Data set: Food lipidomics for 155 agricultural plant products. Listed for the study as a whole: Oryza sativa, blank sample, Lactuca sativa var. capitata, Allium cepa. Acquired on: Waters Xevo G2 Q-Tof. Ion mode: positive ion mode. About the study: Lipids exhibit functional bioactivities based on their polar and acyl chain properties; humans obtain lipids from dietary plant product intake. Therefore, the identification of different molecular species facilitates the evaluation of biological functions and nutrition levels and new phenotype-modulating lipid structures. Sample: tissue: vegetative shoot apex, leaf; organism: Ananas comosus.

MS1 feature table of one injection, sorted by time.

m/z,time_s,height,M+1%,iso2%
840.291,442,7.1e2,76,-
690.664,442,5.2e2,-,-
784.566,442,5.2e2,-,-
887.563,442,4.5e2,-,-
627.610,442,3.6e2,-,-
739.630,443,1.8e3,-,-
616.560,443,1.1e3,-,-
714.682,443,6.8e2,-,-
772.592,443,5.7e2,-,-
910.762,443,3.7e2,-,-
453.373,443,2.0e3,-,-
855.824,443,1.0e3,-,-
639.562,443,6.4e2,-,-
700.646,443,5.9e2,-,-
862.777,443,5.3e2,-,-
784.594,443,4.2e2,-,-
765.658,443,4.2e2,-,-
716.499,443,3.9e2,-,-
920.305,444,1.2e3,69,-
839.958,444,7.7e2,-,-
759.563,444,5.8e2,-,-
397.384,444,3.9e2,-,-
898.713,445,1.7e3,-,-
873.587,445,1.1e3,-,-
902.779,445,5.2e2,-,-
943.808,445,4.1e2,-,-
907.746,446,1.0e3,-,-
1445.019,446,7.7e2,-,-
1008.795,446,7.1e2,-,-
758.574,446,5.9e2,-,-
825.628,446,4.6e2,110,-
981.795,446,3.7e2,-,-
906.756,447,1.4e3,-,-
1009.827,447,1.1e3,-,-
714.504,447,9.1e2,-,-
962.771,447,9.1e2,-,-
966.773,447,6.0e2,-,-
948.766,447,6.0e2,-,-
581.425,447,6.0e2,-,-
1043.809,447,5.8e2,-,-
912.741,447,4.5e2,-,-
950.794,447,4.4e2,-,-
782.555,447,4.4e2,-,-
718.530,447,4.3e2,-,-
665.649,447,4.2e2,-,-
949.757,448,4.2e2,-,-
915.767,449,7.9e2,-,-
188.958,449,7.4e2,-,-
778.678,449,5.9e2,-,-
1470.045,449,4.0e2,-,-
183.152,449,3.9e2,-,-
948.806,449,3.6e2,-,-
691.497,449,3.6e2,-,-
921.755,449,8.8e2,-,-
1472.037,449,7.4e2,-,-
783.717,450,1.7e3,-,-
170.130,450,1.6e3,-,-
1473.006,450,7.3e2,-,-
697.471,450,4.0e2,-,-
781.704,451,2.2e3,-,-
783.705,451,1.4e3,-,-
856.746,451,1.3e3,37,-
783.647,451,1.2e3,-,-
768.695,451,9.8e2,-,-
745.634,451,9.2e2,-,-
769.716,451,6.0e2,-,-
810.608,451,5.6e2,86,-
692.525,451,4.7e2,-,-
870.778,451,4.2e2,-,-
1446.036,451,4.0e2,-,-
811.725,451,3.9e2,-,-
1206.904,451,3.7e2,-,-
704.632,452,1.3e3,-,-
612.555,452,1.2e3,-,-
846.762,452,1.1e3,76,-
768.727,452,6.4e2,-,-
888.783,452,6.2e2,-,-
689.501,452,4.0e2,-,-
829.737,452,3.7e2,-,-
842.722,454,2.2e3,51,-
738.695,454,2.1e3,56,-
916.793,454,1.3e3,67,-
782.640,454,1.3e3,-,-
767.711,454,7.8e2,-,-
887.791,454,5.7e2,-,-
828.709,454,4.7e2,-,-
888.812,454,4.4e2,-,-
1108.905,454,5.6e2,86,-
338.341,454,4.9e2,-,-
691.519,454,4.4e2,-,-
697.483,454,4.4e2,-,-
808.732,454,4.3e2,-,-
539.412,454,3.8e2,-,-
149.932,455,1.3e3,-,-
874.578,455,3.6e2,-,-
129.100,455,3.5e2,-,-
630.582,456,1.8e3,36,-
654.626,456,9.8e2,-,-
691.504,456,7.7e2,-,-
301.216,456,3.8e2,-,-
391.283,456,2.1e3,-,-
149.024,456,8.6e2,-,-
851.736,456,4.9e2,-,-
795.944,456,4.6e2,209,-
848.779,456,3.9e2,-,-
128.104,456,3.5e2,-,-
880.719,457,1.3e3,61,-
686.643,457,9.8e2,62,-
764.634,457,8.5e2,-,-
171.149,457,6.3e2,-,-
824.729,457,4.6e2,-,-
685.633,457,3.6e2,-,-
754.692,457,1.4e3,39,-
651.662,457,7.3e2,-,-
702.686,457,4.7e2,-,-
1162.889,457,3.9e2,-,-
413.379,457,3.9e2,-,-
602.587,458,1.8e3,42,-
781.939,458,4.8e2,-,-
444.376,458,7.8e2,-,-
760.580,458,6.5e2,-,-
139.124,458,6.0e2,-,-
781.256,458,5.9e2,-,-
849.305,458,5.8e2,-,-
696.693,458,5.2e2,-,-
765.637,458,4.5e2,-,-
792.704,459,1.5e3,-,-
1163.369,459,1.1e3,-,-
706.654,459,1.1e3,-,-
553.439,459,1.1e3,-,-
781.601,459,8.8e2,-,-
409.383,459,7.8e2,-,-
702.665,459,6.4e2,-,-
681.631,459,5.1e2,-,-
727.707,459,4.2e2,-,-
872.735,459,4.1e2,-,-
940.816,460,1.7e3,62,-
846.761,460,1.4e3,-,-
1061.307,460,5.1e2,-,-
984.813,460,4.1e2,-,-
581.432,461,1.7e3,48,-
716.491,461,6.4e2,-,-
749.596,461,5.6e2,-,-
1098.334,461,5.0e2,-,-
445.372,461,4.9e2,-,-
872.577,462,2.0e3,40,-
964.798,462,1.9e3,-,-
938.825,462,8.1e2,-,-
716.538,462,5.2e2,-,-
866.788,462,3.7e2,-,-
1024.859,464,1.6e3,81,-
111.093,464,7.9e2,-,-
939.812,464,6.4e2,-,-
766.921,464,4.5e2,-,-
877.720,464,4.4e2,-,-
554.438,464,4.4e2,-,-
747.584,464,4.0e2,-,-
1030.866,464,3.7e2,-,-
915.668,465,1.4e3,-,-
690.518,465,1.1e3,-,-
834.962,465,4.8e2,-,-
917.684,465,4.6e2,-,-
928.778,465,3.6e2,-,-
819.738,466,5.6e2,-,-
926.797,466,5.5e2,-,-
820.960,466,5.4e2,-,-
924.818,466,1.8e3,-,-
780.701,468,1.4e3,-,-
820.616,468,7.9e2,-,-
920.773,468,6.4e2,-,-
758.559,468,5.8e2,-,-
667.594,468,4.0e2,-,-
169.132,470,9.2e2,-,-
806.718,470,7.8e2,-,-
818.736,470,7.3e2,-,-
846.746,470,6.7e2,-,-
692.515,470,6.4e2,-,-
177.161,470,6.1e2,-,-
787.575,471,2.0e3,-,-
795.681,471,1.9e3,-,-
807.704,471,1.6e3,-,-
203.179,471,9.8e2,-,-
805.617,471,8.6e2,-,-
205.194,471,7.6e2,-,-
327.300,471,7.3e2,-,-
714.506,471,7.2e2,-,-
163.149,471,7.1e2,-,-
822.667,471,6.2e2,-,-
395.364,471,5.5e2,-,-
642.590,471,5.5e2,-,-
718.538,471,4.9e2,-,-
691.518,471,4.8e2,-,-
781.660,473,1.3e3,-,-
728.639,473,9.8e2,-,-
782.678,473,5.8e2,-,-
832.727,473,3.9e2,-,-
147.931,475,1.1e3,-,-
810.742,475,1.0e3,-,-
149.018,475,7.2e2,-,-
759.570,475,4.5e2,-,-
783.718,475,4.0e2,-,-
454.384,475,3.7e2,-,-
873.986,475,3.6e2,-,-
1136.927,476,2.1e3,68,-
611.553,476,7.6e2,-,-
885.783,476,6.6e2,-,-
790.947,476,4.4e2,-,-
410.392,476,4.1e2,-,-
876.707,477,1.6e3,-,-
986.857,477,1.3e3,-,-
796.736,477,9.4e2,-,-
885.570,477,5.4e2,-,-
917.694,478,1.3e3,-,-
903.740,478,1.1e3,-,-
1026.860,478,1.1e3,-,-
984.827,478,8.6e2,-,-
832.756,478,5.4e2,-,-
1001.832,478,5.0e2,-,-
691.506,478,3.7e2,-,-
968.816,479,1.3e3,-,-
970.814,479,9.3e2,-,-
919.718,479,5.4e2,-,-
880.739,479,4.2e2,-,-
537.441,481,1.4e3,-,-
971.820,481,1.1e3,-,-
1027.886,481,9.0e2,-,-
714.488,481,7.3e2,-,-
1155.380,481,5.0e2,-,-
776.265,481,3.5e2,-,-
949.775,482,8.7e2,87,-
1053.304,482,5.3e2,-,-
822.773,482,5.3e2,-,-
207.166,482,4.1e2,-,-
955.862,482,3.7e2,-,-
967.836,483,1.3e3,-,-
860.736,483,1.0e3,-,-
901.796,483,6.7e2,-,-
834.753,483,6.1e2,-,-
129.102,483,4.7e2,-,-
932.810,483,3.7e2,-,-
822.728,484,4.3e2,-,-
754.726,484,2.2e3,-,-
968.868,484,9.1e2,-,-
111.091,484,8.9e2,-,-
746.677,484,7.7e2,-,-
410.381,484,6.9e2,-,-
825.693,484,6.4e2,-,-
167.035,484,6.2e2,-,-
665.613,484,5.9e2,-,-
691.492,484,5.6e2,-,-
909.756,484,5.1e2,-,-
613.564,484,3.9e2,-,-
658.612,485,1.3e3,-,-
1172.331,485,8.5e2,-,-
612.559,485,5.5e2,-,-
823.742,485,1.1e3,-,-
611.547,485,9.8e2,-,-
850.771,485,8.0e2,-,-
873.562,485,6.2e2,-,-
714.505,485,5.9e2,-,-
1030.806,485,4.9e2,-,-
301.216,485,4.3e2,-,-
889.724,485,4.1e2,-,-
927.829,486,1.5e3,26,-
1132.849,486,8.2e2,122,-
928.796,486,5.9e2,-,-
796.761,486,5.1e2,-,-
927.813,486,1.5e3,-,-
1152.974,486,1.5e3,-,-
170.129,486,1.4e3,-,-
1170.345,486,7.6e2,-,-
861.763,486,7.4e2,-,-
963.834,486,3.7e2,-,-
783.724,486,1.9e3,-,-
1152.955,486,1.8e3,65,36
707.690,486,1.3e3,-,-
766.652,486,1.2e3,-,-
755.730,486,1.0e3,-,-
970.850,486,7.4e2,-,-
829.637,486,5.8e2,-,-
630.631,487,9.5e2,-,-
659.611,487,9.1e2,-,-
273.259,487,7.0e2,-,-
780.658,487,6.9e2,-,-
691.642,487,5.4e2,-,-
183.148,487,4.3e2,-,-
910.800,487,3.9e2,-,-
149.929,487,1.1e3,-,-
1133.371,487,8.4e2,101,-
782.570,487,5.3e2,-,-
761.592,487,4.9e2,-,-
750.708,487,4.2e2,-,-
968.874,487,4.0e2,-,-
872.570,487,1.9e3,-,-
391.283,487,1.5e3,-,-
968.848,487,5.2e2,-,-
814.956,487,5.1e2,-,-
849.746,487,4.8e2,-,-
1151.961,487,4.6e2,-,-
712.492,487,3.6e2,-,-
848.769,487,1.5e3,-,-
970.878,487,8.3e2,-,-
1070.328,487,8.1e2,-,-
125.109,487,7.0e2,-,-
171.149,487,6.5e2,-,-
128.105,487,6.2e2,-,-
358.370,487,6.2e2,-,-
1031.295,487,5.8e2,-,-
794.721,487,5.6e2,-,-
795.738,487,4.3e2,-,-
1150.926,487,4.0e2,-,-
219.175,487,3.9e2,-,-
290.283,487,3.7e2,-,-
630.615,488,2.1e3,47,-
771.512,488,1.6e3,-,-
190.958,488,8.9e2,-,-
755.714,488,8.1e2,-,-
111.093,488,7.1e2,-,-
1069.358,488,6.9e2,-,-
774.520,488,6.4e2,-,-
723.677,488,6.0e2,-,-
656.630,488,4.8e2,-,-
815.642,488,4.8e2,-,-
925.788,489,1.5e3,-,-
217.194,489,6.8e2,-,-
631.631,489,5.4e2,-,-
666.623,489,4.5e2,-,-
970.859,489,1.9e3,56,-
873.571,489,8.1e2,-,-
665.607,489,7.5e2,-,-
1069.338,489,7.1e2,-,-
1111.355,489,7.0e2,103,-
665.644,489,6.9e2,-,-
948.797,489,5.9e2,-,-
725.688,489,5.5e2,-,-
814.628,489,5.0e2,-,-
976.838,489,4.6e2,-,-
773.524,490,1.4e3,-,-
970.842,490,1.4e3,80,-
772.522,490,7.9e2,-,-
923.806,490,5.8e2,-,-
167.030,490,5.6e2,-,-
815.286,490,5.0e2,-,-
798.529,490,4.8e2,-,-
427.387,490,4.0e2,-,-
690.501,490,9.7e2,-,-
410.390,490,9.3e2,-,-
716.513,490,6.8e2,-,-
177.164,490,6.4e2,-,-
863.840,490,4.3e2,-,-
911.780,491,1.5e3,-,-
170.130,491,1.2e3,-,-
1138.938,491,8.1e2,-,-
1068.349,491,7.9e2,-,-
920.830,491,4.8e2,-,-
118.089,491,4.6e2,-,-
894.832,491,3.6e2,-,-
918.820,492,1.7e3,-,-
835.811,492,1.6e3,-,-
836.803,492,1.2e3,-,-
966.845,492,1.0e3,42,-
919.839,492,8.3e2,-,-
1110.861,492,6.7e2,-,-
169.135,492,6.5e2,-,-
919.798,492,5.9e2,-,-
799.534,492,4.7e2,-,-
1009.284,492,4.6e2,-,-
1112.348,492,4.1e2,-,-
151.122,492,4.0e2,-,-
886.773,493,2.2e3,-,-
710.673,493,1.1e3,46,-
149.932,493,9.1e2,-,-
967.835,493,8.8e2,-,-
962.826,493,5.3e2,-,-
964.830,493,5.3e2,-,-
986.861,493,4.8e2,-,-
1139.961,493,4.1e2,-,-
114.092,493,3.8e2,-,-
893.697,493,1.5e3,-,-
944.854,493,1.4e3,-,-
894.719,493,5.5e2,-,-
955.821,493,5.0e2,76,-
876.766,494,2.0e3,-,-
989.873,494,1.6e3,-,-
946.813,494,1.3e3,-,-
989.837,494,1.1e3,-,-
874.600,494,4.3e2,-,-
760.585,494,3.8e2,-,-
1002.863,495,1.0e3,-,-
1089.343,495,8.0e2,-,-
872.936,495,6.3e2,-,-
986.819,495,3.8e2,-,-
693.708,497,1.6e3,31,-
954.832,497,1.4e3,-,-
1287.029,497,1.0e3,-,-
1029.914,497,6.8e2,-,-
1088.866,497,6.3e2,60,-
1000.876,497,3.9e2,-,-
899.032,497,3.8e2,-,-
881.754,498,5.4e2,-,-
